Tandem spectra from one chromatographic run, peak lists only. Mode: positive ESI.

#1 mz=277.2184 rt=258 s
106.9404 <82>  171.1185 <100>  238.1388 <82>  247.2072 <67>  257.1308 <69>  257.2585 <78>  275.1056 <63>  275.1617 <82>

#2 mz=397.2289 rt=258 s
109.0958 <44>  123.0399 <58>  125.0949 <47>  133.1016 <53>  157.1036 <37>  158.9877 <56>  171.0976 <51>  183.1372 <52>  207.1218 <35>  209.1149 <57>  210.1258 <41>  226.0029 <52>  226.1615 <58>  251.1280 <35>  262.2657 <33>  272.1261 <41>  282.1719 <55>  289.1349 <35>  293.2000 <44>  302.2384 <40>  305.1762 <35>  324.0717 <35>  337.1130 <47>  339.1735 <47>  340.7037 <46>  357.1048 <43>  361.2539 <64>  375.6560 <38>  377.2482 <54>  379.2443 <41>  379.2909 <35>  381.2508 <40>  381.2858 <51>  384.1086 <45>  395.1972 <48>  395.2411 <100>

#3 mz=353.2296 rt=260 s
108.0816 <7>  115.0411 <6>  129.1044 <7>  135.0303 <6>  141.0939 <8>  143.1058 <5>  150.9679 <5>  191.9126 <5>  194.1967 <6>  218.0522 <8>  223.1573 <6>  235.1504 <7>  241.2075 <6>  249.0724 <6>  257.8204 <6>  259.1259 <7>  276.9008 <6>  289.1042 <8>  294.1377 <6>  296.2030 <5>  299.7555 <5>  300.0312 <6>  305.9274 <6>  310.1751 <7>  312.0919 <6>  312.1271 <7>  314.2087 <8>  329.0455 <6>  334.1520 <6>  335.2225 <6>  338.2356 <7>  350.2140 <7>  350.8102 <7>  351.1779 <18>  351.2078 <12>  353.2318 <100>

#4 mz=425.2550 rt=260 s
129.0637 <34>  147.0757 <47>  153.0857 <55>  153.1423 <71>  212.1675 <36>  217.1538 <59>  235.0924 <53>  248.9563 <71>  259.1612 <57>  283.8558 <45>  297.1492 <59>  309.1700 <61>  315.2326 <38>  315.7487 <67>  320.1600 <58>  349.2202 <61>  360.2444 <59>  362.1659 <36>  365.1253 <59>  367.2057 <57>  373.2179 <49>  382.9896 <39>  387.2469 <39>  388.2463 <36>  389.3962 <42>  391.2156 <58>  399.1613 <53>  405.0721 <58>  405.1963 <50>  407.2059 <55>  421.7805 <38>  422.9912 <43>  423.1796 <54>  423.2195 <61>  423.2614 <55>  425.2532 <100>

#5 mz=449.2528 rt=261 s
135.0557 <42>  181.0396 <32>  223.1068 <41>  250.1479 <42>  256.0944 <32>  263.2011 <34>  267.1616 <31>  275.1252 <32>  288.1236 <30>  291.1858 <31>  293.1316 <32>  293.2100 <47>  308.1629 <37>  311.2136 <34>  316.3680 <37>  317.1472 <32>  325.2189 <49>  335.0950 <61>  342.2040 <31>  353.2374 <32>  360.2368 <43>  384.0342 <33>  391.1537 <31>  397.2391 <39>  400.8770 <40>  401.2477 <40>  411.2401 <33>  416.2885 <40>  429.2030 <40>  432.2390 <41>  434.2620 <41>  444.4059 <41>  446.2540 <41>  447.2438 <100>  447.2772 <46>  449.2496 <90>

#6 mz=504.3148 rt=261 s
125.0214 <85>  158.9951 <46>  186.0521 <79>  195.0047 <65>  207.0930 <60>  221.0869 <85>  221.1135 <85>  223.0889 <83>  227.0542 <67>  248.1091 <69>  265.0804 <88>  269.1301 <67>  276.1561 <46>  295.2379 <83>  302.1828 <58>  307.1540 <71>  307.1924 <65>  311.1995 <60>  312.9469 <62>  339.1256 <44>  345.2371 <100>  359.1685 <75>  370.6884 <85>  387.2430 <62>  403.1996 <62>  407.2943 <65>  433.2534 <48>  435.2732 <71>  437.1687 <75>  443.2235 <75>  471.2534 <50>  485.2814 <60>  487.1905 <67>  487.3355 <54>  502.2145 <65>  502.2680 <58>

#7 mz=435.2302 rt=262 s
135.1157 <53>  155.0718 <50>  161.0746 <60>  167.0756 <46>  186.0736 <27>  209.0679 <47>  215.0586 <33>  225.0758 <50>  249.1821 <56>  250.1727 <40>  261.1061 <36>  265.1384 <40>  276.1326 <58>  279.1637 <64>  291.1276 <59>  293.1278 <47>  311.2202 <62>  313.1120 <55>  333.1623 <35>  336.1775 <40>  338.1985 <68>  352.1791 <31>  365.1942 <41>  370.2627 <50>  382.2845 <49>  393.2501 <36>  397.1553 <62>  415.2207 <37>  417.2713 <58>  418.2150 <50>  419.2658 <63>  430.4857 <33>  432.2674 <53>  433.0457 <37>  433.2014 <59>  433.2452 <100>

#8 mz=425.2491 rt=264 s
105.0715 <28>  106.9177 <6>  106.9547 <7>  107.9016 <25>  123.0729 <9>  139.0399 <6>  143.0914 <35>  147.0322 <9>  150.0937 <24>  184.0891 <14>  229.1673 <19>  237.0771 <37>  238.0679 <41>  241.1425 <27>  258.1432 <34>  268.1286 <24>  275.1680 <23>  277.1227 <26>  287.1312 <16>  294.8071 <24>  307.1574 <24>  326.1491 <19>  336.1742 <32>  349.2387 <23>  352.2579 <27>  365.1984 <28>  374.0026 <24>  379.6821 <9>  385.1816 <12>  391.2087 <25>  393.2624 <24>  406.0339 <22>  409.1796 <24>  409.2728 <34>  423.2293 <100>  423.2701 <28>

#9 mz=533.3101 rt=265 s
103.0554 <34>  135.0858 <27>  137.0569 <30>  151.0682 <48>  163.1171 <27>  191.0312 <28>  203.9629 <43>  224.1067 <30>  241.1117 <34>  242.1078 <34>  249.1510 <34>  261.0582 <29>  279.1674 <42>  307.1331 <34>  310.1751 <39>  311.1889 <35>  311.2978 <42>  331.1753 <30>  339.1805 <29>  339.7489 <36>  340.1379 <41>  341.2069 <32>  357.2098 <30>  371.9194 <40>  380.0351 <29>  398.1162 <28>  419.2541 <27>  421.2574 <28>  464.2629 <28>  467.0975 <34>  487.1905 <37>  494.2004 <34>  505.1893 <28>  531.1517 <30>  531.2974 <30>  533.3154 <100>

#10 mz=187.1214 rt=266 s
93.0701 <39>  95.0834 <40>  116.0016 <41>  122.0968 <25>  123.0355 <51>  125.0983 <40>  127.0862 <33>  135.0744 <34>  135.9455 <26>  141.1034 <29>  143.9953 <43>  148.0260 <26>  165.9792 <28>  171.0987 <54>  176.0692 <23>  187.1187 <100>

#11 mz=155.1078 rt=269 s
97.0283 <75>  102.0899 <25>  106.9960 <47>  109.0992 <100>  110.1085 <82>  124.9569 <8>

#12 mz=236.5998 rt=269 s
105.0267 <82>  135.0789 <70>  142.1195 <68>  171.0351 <84>  177.0952 <90>  179.0981 <20>  219.1823 <90>  227.0589 <22>  230.8457 <10>  234.1567 <100>

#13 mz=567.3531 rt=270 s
151.0755 <34>  157.0810 <33>  159.8469 <32>  181.0824 <29>  193.0551 <41>  209.1142 <30>  210.1062 <38>  221.1312 <42>  227.0631 <30>  235.1412 <51>  250.1824 <42>  253.1028 <33>  261.1546 <37>  271.1188 <33>  282.1315 <34>  291.1958 <31>  307.2132 <32>  309.1944 <34>  319.1991 <30>  329.0923 <54>  329.1682 <33>  333.1009 <38>  333.1667 <32>  340.1268 <30>  371.0064 <30>  377.1616 <30>  461.2701 <33>  497.2757 <30>  499.1281 <64>  499.1904 <38>  564.2701 <33>  564.3521 <30>  564.4450 <43>  565.2600 <34>  565.3196 <47>  565.3537 <100>

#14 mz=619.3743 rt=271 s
150.9092 <53>  181.0449 <66>  229.1191 <100>  259.1355 <57>  287.1346 <54>  287.1818 <61>  289.1515 <56>  321.1685 <56>  346.1547 <63>  360.1913 <57>  365.1832 <60>  393.2111 <67>  395.2620 <57>  403.2434 <54>  417.2554 <51>  426.6502 <64>  434.2273 <50>  461.2273 <69>  462.2751 <57>  472.2129 <60>  485.2550 <53>  531.2847 <51>  545.4105 <50>  547.2853 <51>  563.3438 <59>  599.1601 <56>  599.2910 <53>  601.3928 <63>  603.3467 <56>  615.2700 <66>  616.4554 <61>  616.8359 <81>  617.1820 <61>  617.2710 <54>  617.3625 <53>  617.3824 <74>

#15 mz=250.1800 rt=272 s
123.1193 <60>  123.9311 <77>  151.0779 <94>  151.1195 <81>  183.0294 <72>  193.0502 <77>  193.1138 <74>  195.1464 <75>  200.1352 <100>  203.1479 <57>  215.0647 <64>  223.0948 <89>  223.9369 <89>  233.1799 <68>  240.1145 <70>  248.0965 <70>

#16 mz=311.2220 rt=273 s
109.1007 <44>  155.1066 <46>  156.1096 <31>  157.1907 <40>  159.0803 <51>  159.1180 <44>  160.8121 <15>  165.1313 <29>  188.1619 <41>  195.1380 <47>  228.1079 <69>  261.0356 <37>  265.2099 <56>  265.2455 <35>  266.1994 <54>  266.2513 <49>  268.1969 <33>  272.2079 <23>  273.1807 <27>  274.1948 <38>  275.1976 <40>  277.2187 <61>  293.2133 <100>  293.7861 <14>  295.1488 <14>  295.1864 <44>  309.1385 <41>  309.1949 <40>  311.2191 <83>

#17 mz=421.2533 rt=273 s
107.0823 <26>  145.0239 <33>  154.9604 <42>  155.0471 <33>  165.0879 <19>  171.0896 <29>  194.1217 <42>  210.0913 <31>  241.1424 <28>  245.1272 <26>  246.1691 <42>  250.2327 <16>  251.1276 <29>  257.1177 <48>  260.1552 <41>  294.1136 <48>  297.0907 <25>  307.1434 <24>  313.2073 <40>  321.1328 <36>  368.3123 <23>  372.1764 <31>  379.1779 <34>  383.1647 <36>  383.2426 <38>  387.1606 <20>  401.2116 <32>  401.2634 <30>  403.2313 <22>  412.1478 <23>  413.1835 <42>  419.1235 <27>  419.1985 <24>  419.2497 <36>  419.2905 <26>  421.2486 <100>

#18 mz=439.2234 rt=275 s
91.0534 <69>  109.0665 <56>  171.1469 <77>  189.1213 <53>  205.0130 <38>  231.1237 <64>  239.1254 <40>  256.2184 <66>  293.1754 <51>  294.1273 <49>  295.2342 <40>  299.1559 <47>  307.2305 <47>  320.1883 <42>  321.0578 <51>  326.0879 <60>  349.1939 <32>  354.2029 <40>  357.2284 <57>  369.0843 <56>  371.1557 <58>  379.2670 <38>  389.2270 <38>  391.1810 <34>  392.9307 <77>  395.1787 <38>  396.1883 <44>  398.2112 <56>  405.0878 <40>  417.1658 <47>  418.3007 <44>  421.8619 <31>  422.0540 <34>  436.2825 <47>  437.0977 <32>  437.2296 <100>

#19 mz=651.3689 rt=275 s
123.0861 <70>  165.0597 <36>  179.1324 <37>  195.0434 <45>  217.0011 <46>  219.1791 <56>  221.1577 <53>  233.1159 <41>  271.0859 <45>  279.1007 <43>  291.0089 <48>  307.0945 <46>  309.1452 <36>  315.8794 <47>  347.1773 <38>  349.2013 <42>  369.4399 <37>  378.4651 <60>  379.2244 <38>  389.1996 <38>  413.2805 <44>  422.2054 <46>  423.2488 <44>  425.2657 <36>  445.2577 <60>  467.2650 <46>  477.1864 <37>  486.2812 <37>  489.1376 <40>  491.2401 <43>  503.3164 <47>  535.1818 <46>  635.3820 <37>  648.7452 <52>  649.3729 <100>  649.4398 <47>

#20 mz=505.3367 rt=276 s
110.0687 <19>  129.1044 <13>  149.0956 <13>  163.0053 <14>  187.7717 <11>  233.1130 <16>  241.0900 <17>  279.1602 <17>  284.1442 <13>  292.1374 <15>  293.1724 <15>  315.1866 <17>  321.1328 <12>  321.1721 <15>  325.2081 <11>  327.1203 <11>  337.2406 <12>  356.9464 <17>  362.1658 <14>  373.2216 <13>  401.2117 <13>  403.2034 <15>  429.2565 <16>  445.2621 <12>  449.1427 <13>  455.2753 <12>  460.1422 <14>  463.1613 <12>  463.3027 <12>  467.2708 <11>  468.1519 <13>  487.2343 <11>  494.3507 <15>  503.2705 <18>  503.3568 <12>  505.3364 <100>

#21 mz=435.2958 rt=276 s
108.0898 <76>  117.0650 <58>  127.0995 <54>  167.0603 <56>  172.1482 <60>  207.1044 <56>  213.1746 <46>  219.2116 <63>  237.7885 <72>  255.2369 <67>  259.1322 <57>  265.1127 <51>  291.1551 <61>  295.2173 <53>  300.1069 <54>  307.1857 <63>  309.2083 <50>  311.2169 <69>  316.2510 <50>  323.1762 <65>  336.2143 <56>  339.2171 <57>  351.2277 <67>  367.1522 <53>  371.0562 <63>  375.2122 <57>  376.1727 <61>  387.1528 <67>  401.2196 <46>  401.2914 <47>  413.1958 <54>  415.1967 <57>  415.2535 <61>  416.2843 <53>  433.2162 <51>  433.2442 <100>

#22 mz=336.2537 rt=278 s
89.0514 <80>  109.0479 <91>  111.0397 <85>  136.0730 <91>  179.0367 <78>  187.1015 <45>  219.1115 <65>  234.1808 <69>  261.1161 <73>  272.1719 <100>  277.0995 <62>  290.2457 <65>  293.1623 <69>  294.1855 <53>  295.2036 <67>  295.2549 <75>  321.1829 <75>  334.1776 <64>  334.2757 <31>

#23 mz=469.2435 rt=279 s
153.0192 <30>  161.1101 <38>  183.1020 <55>  201.1303 <44>  207.1038 <47>  210.0910 <54>  213.0729 <25>  223.1275 <41>  224.1275 <42>  226.0775 <48>  283.1319 <39>  305.1759 <44>  307.1853 <51>  309.1314 <43>  324.0606 <40>  333.1631 <34>  357.1721 <30>  367.1679 <40>  369.6697 <33>  379.9380 <16>  409.2124 <40>  423.1467 <41>  423.2204 <46>  441.2228 <39>  445.6990 <19>  451.2204 <22>  451.3218 <28>  453.2562 <26>  454.2652 <25>  463.8469 <14>  466.1989 <40>  467.1534 <29>  467.2021 <29>  467.2766 <35>  469.2420 <100>

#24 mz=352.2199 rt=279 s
123.0376 <81>  169.1609 <83>  183.1020 <25>  205.1641 <100>  213.1658 <40>  240.1700 <67>  263.1493 <35>  270.1955 <88>  277.1492 <94>  281.1461 <77>  291.0464 <44>  293.1689 <75>  293.2645 <100>  294.1411 <56>  294.1752 <75>  295.8708 <92>  306.2024 <58>  309.1636 <71>  314.7839 <50>  323.7740 <52>  325.3876 <19>  325.8461 <31>  331.1608 <85>  333.2034 <88>  333.2394 <96>  335.2261 <81>  336.1778 <85>  343.0217 <88>  346.2547 <50>  350.1766 <85>  350.2027 <75>

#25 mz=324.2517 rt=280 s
125.0236 <9>  141.0537 <11>  149.0713 <10>  162.9367 <11>  167.1221 <12>  173.1263 <10>  221.1075 <6>  237.1169 <16>  243.0719 <6>  250.0314 <15>  267.1355 <9>  267.2624 <6>  277.1790 <11>  285.2754 <20>  289.1820 <7>  291.1585 <8>  291.1993 <8>  303.2978 <11>  306.7216 <4>  307.1819 <9>  309.2854 <5>  322.2717 <9>  324.2495 <100>

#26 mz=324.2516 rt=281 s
111.0460 <6>  117.9993 <22>  165.9995 <19>  177.0820 <13>  195.0352 <18>  197.1086 <20>  198.0570 <16>  201.0456 <15>  233.2011 <13>  279.1108 <13>  281.2128 <12>  283.1888 <13>  286.2819 <16>  287.2155 <13>  293.1724 <13>  303.8560 <17>  309.1243 <8>  309.1873 <7>  314.1380 <14>  316.2085 <23>  322.1680 <15>  324.2511 <100>

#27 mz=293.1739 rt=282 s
91.0553 <24>  105.0755 <17>  123.0397 <22>  124.0441 <23>  161.0873 <24>  165.0879 <20>  177.0872 <30>  187.1123 <25>  191.1715 <22>  202.1194 <20>  207.1158 <23>  211.0556 <19>  225.1417 <25>  235.1198 <51>  235.1473 <26>  241.0683 <14>  251.0425 <24>  257.1911 <31>  260.0493 <21>  275.2001 <22>  276.2519 <38>  277.2154 <31>  291.1109 <8>  291.1516 <41>  291.1856 <14>  293.1782 <100>

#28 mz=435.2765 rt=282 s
119.0546 <64>  124.9902 <66>  163.0764 <55>  173.1236 <55>  199.1088 <70>  203.7582 <34>  211.1279 <45>  220.1172 <42>  263.1364 <39>  266.1020 <63>  269.1888 <70>  291.0859 <53>  291.2094 <68>  302.2173 <46>  319.2240 <34>  320.1990 <45>  327.7001 <24>  336.2690 <49>  342.9185 <71>  347.2182 <53>  348.8668 <49>  355.8042 <64>  375.2237 <39>  376.2113 <20>  379.2555 <33>  387.2429 <18>  390.1937 <53>  399.2129 <58>  416.2365 <46>  417.2473 <43>  419.1317 <49>  430.9198 <24>  433.2155 <100>  433.2537 <78>  433.3692 <66>

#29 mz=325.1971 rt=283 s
84.0452 <93>  124.9879 <8>  127.1107 <77>  129.0659 <72>  130.0484 <67>  147.1142 <56>  153.0684 <20>  181.1654 <69>  194.1245 <64>  198.1830 <74>  241.1239 <69>  252.0968 <75>  267.1582 <56>  279.1473 <62>  285.2725 <21>  289.1378 <51>  303.1625 <56>  304.2238 <64>  306.2267 <75>  307.1922 <69>  308.2710 <52>  309.2013 <36>  310.1960 <48>  310.2731 <28>  311.1888 <52>  316.2226 <61>  319.2097 <56>  322.1393 <49>  322.8184 <36>  323.1902 <64>  323.2024 <100>  323.2512 <80>

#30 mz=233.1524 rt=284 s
140.9403 <39>  151.0560 <33>  167.0321 <33>  182.1258 <36>  191.1224 <12>  191.8271 <13>  200.1257 <53>  200.9668 <27>  201.0853 <17>  209.1344 <80>  218.7699 <13>  231.0816 <61>  231.1118 <30>  233.1505 <100>

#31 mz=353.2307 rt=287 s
88.9519 <8>  121.8900 <6>  133.1083 <5>  149.0008 <6>  167.0963 <5>  193.0556 <6>  207.1072 <7>  209.1285 <6>  226.2779 <6>  228.0538 <6>  231.9384 <6>  251.1024 <5>  253.1059 <5>  277.1391 <4>  277.1689 <6>  280.9492 <1>  287.1985 <4>  293.1349 <7>  299.1801 <6>  311.0975 <5>  311.3433 <6>  317.2002 <8>  319.2417 <7>  321.1756 <2>  324.3937 <2>  328.2046 <5>  333.2023 <5>  334.0573 <5>  335.2096 <15>  337.2149 <7>  337.2697 <5>  351.1642 <10>  351.2148 <12>  353.2296 <100>

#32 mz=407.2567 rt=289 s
88.9914 <45>  105.0674 <65>  107.0907 <64>  110.0732 <59>  117.0543 <61>  121.0388 <63>  122.0440 <43>  132.0931 <60>  135.9849 <43>  137.0942 <48>  139.0493 <52>  143.9666 <69>  178.0873 <48>  211.0962 <43>  222.1506 <43>  239.0548 <48>  247.1069 <61>  276.9538 <31>  277.8654 <32>  299.2079 <64>  321.2072 <52>  326.2391 <36>  327.2681 <52>  330.7554 <60>  339.2246 <61>  347.1813 <40>  351.2092 <49>  357.1234 <60>  385.0295 <32>  386.1003 <60>  393.1915 <53>  399.1534 <63>  405.1917 <57>  405.2196 <48>  405.2583 <67>  407.2552 <100>

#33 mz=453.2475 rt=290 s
123.0465 <23>  183.1022 <19>  185.1113 <19>  209.1345 <23>  233.0701 <15>  235.1322 <19>  265.1810 <18>  281.1319 <25>  283.8258 <3>  293.1692 <17>  299.1701 <28>  304.7277 <20>  306.2479 <15>  311.0241 <17>  319.6689 <23>  334.1412 <24>  335.1971 <19>  341.2034 <18>  353.2039 <21>  365.1454 <28>  399.2331 <15>  401.2758 <16>  407.4511 <8>  411.1192 <27>  421.2249 <14>  433.2742 <13>  434.2234 <15>  435.2900 <21>  437.2896 <17>  442.3024 <24>  450.0208 <9>  451.1995 <18>  451.2614 <28>  451.3056 <22>  453.2458 <100>

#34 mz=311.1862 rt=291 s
103.0373 <28>  109.0958 <35>  117.0716 <38>  119.0177 <31>  123.0421 <25>  127.0770 <44>  147.1144 <32>  165.0906 <50>  179.1726 <37>  179.9113 <14>  193.1167 <42>  194.1719 <29>  204.2331 <12>  221.1461 <37>  233.1131 <37>  233.1870 <57>  237.0312 <50>  238.9902 <22>  245.0792 <64>  247.0788 <35>  248.1499 <40>  277.1792 <23>  277.2289 <28>  278.2505 <38>  291.1451 <26>  291.1791 <41>  293.2238 <23>  294.1413 <27>  295.1115 <22>  295.2311 <40>  300.1347 <38>  309.1176 <28>  309.1695 <46>  309.2099 <74>  311.1847 <100>

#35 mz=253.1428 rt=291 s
105.0531 <26>  117.9972 <22>  121.1025 <31>  129.9198 <28>  133.0992 <24>  143.9690 <29>  145.0216 <24>  152.1563 <24>  156.8192 <18>  196.1459 <28>  197.1003 <33>  203.9913 <23>  218.2021 <6>  219.2087 <27>  233.0644 <24>  235.1809 <29>  251.1751 <21>  253.1412 <100>

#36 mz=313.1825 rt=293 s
100.9608 <5>  101.8969 <7>  105.0388 <8>  116.0872 <5>  123.1236 <7>  124.9946 <8>  125.0992 <5>  153.0905 <5>  163.1120 <6>  168.1450 <5>  171.1000 <6>  177.1614 <7>  187.9626 <7>  188.1892 <5>  193.1137 <6>  199.0975 <8>  201.1613 <6>  212.0891 <5>  215.0879 <5>  241.1115 <6>  253.1312 <6>  263.2429 <6>  270.2477 <7>  271.2630 <5>  276.1989 <7>  277.2153 <5>  278.2046 <6>  279.1972 <10>  280.2566 <18>  281.2495 <6>  293.2135 <6>  306.7180 <4>  311.1463 <5>  311.2031 <7>  311.2780 <7>  313.1816 <100>

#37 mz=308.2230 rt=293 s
91.0040 <64>  107.9594 <47>  108.0877 <45>  119.0828 <36>  124.0751 <49>  127.0995 <8>  128.1653 <23>  132.0632 <50>  139.0421 <40>  139.1055 <32>  167.1040 <33>  175.1485 <40>  192.8704 <58>  201.0597 <45>  208.8092 <57>  224.2079 <5>  232.9367 <39>  242.9880 <26>  249.1383 <39>  251.0772 <56>  261.1509 <33>  283.1686 <32>  289.1784 <42>  291.1822 <40>  291.2365 <43>  306.2441 <50>  308.2194 <100>

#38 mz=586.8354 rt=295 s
93.0220 <58>  147.1142 <66>  156.1080 <70>  161.1252 <78>  171.1286 <58>  188.8942 <57>  203.0627 <72>  223.1304 <81>  229.8426 <63>  234.1411 <63>  244.2585 <60>  245.1614 <96>  303.1625 <79>  314.8402 <46>  316.2847 <48>  339.2097 <54>  379.1624 <55>  391.2007 <54>  393.2740 <76>  401.2593 <66>  414.1712 <51>  415.2615 <63>  418.2641 <49>  471.2741 <61>  477.2256 <70>  515.9506 <75>  517.2263 <52>  525.0319 <48>  545.1175 <67>  583.3166 <66>  583.8249 <57>  584.0750 <79>  584.3685 <55>  584.9652 <76>  585.1674 <100>  585.2371 <61>

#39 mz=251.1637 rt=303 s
88.1129 <14>  121.0476 <18>  127.0770 <22>  224.2375 <14>  225.9635 <17>  237.2147 <18>  249.1129 <16>  249.1525 <20>  249.1835 <29>  251.1609 <100>

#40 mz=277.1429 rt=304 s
97.0614 <13>  121.0987 <20>  123.0838 <16>  135.1157 <13>  137.0567 <11>  139.1077 <12>  143.1651 <11>  144.9184 <11>  153.0879 <14>  156.1343 <11>  159.1203 <13>  179.1057 <9>  193.1163 <11>  193.2057 <13>  205.2266 <4>  212.0396 <5>  223.0589 <9>  224.1690 <13>  233.2251 <10>  234.2323 <8>  243.9474 <14>  256.1482 <13>  275.1610 <3>  277.1435 <100>

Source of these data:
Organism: Homo sapiens
Mass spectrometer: maXis
Preparation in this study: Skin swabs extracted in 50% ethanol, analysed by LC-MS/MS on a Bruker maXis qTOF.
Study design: Skin swab samples were collected from 17 facial spots of one volunteer every day for 10 days to map the skin surface chemistry over time. Beauty products used by the subject were also analysed to relate skin molecules to product exposure.
Sample: material: facial skin swab; time: day 5
Dataset: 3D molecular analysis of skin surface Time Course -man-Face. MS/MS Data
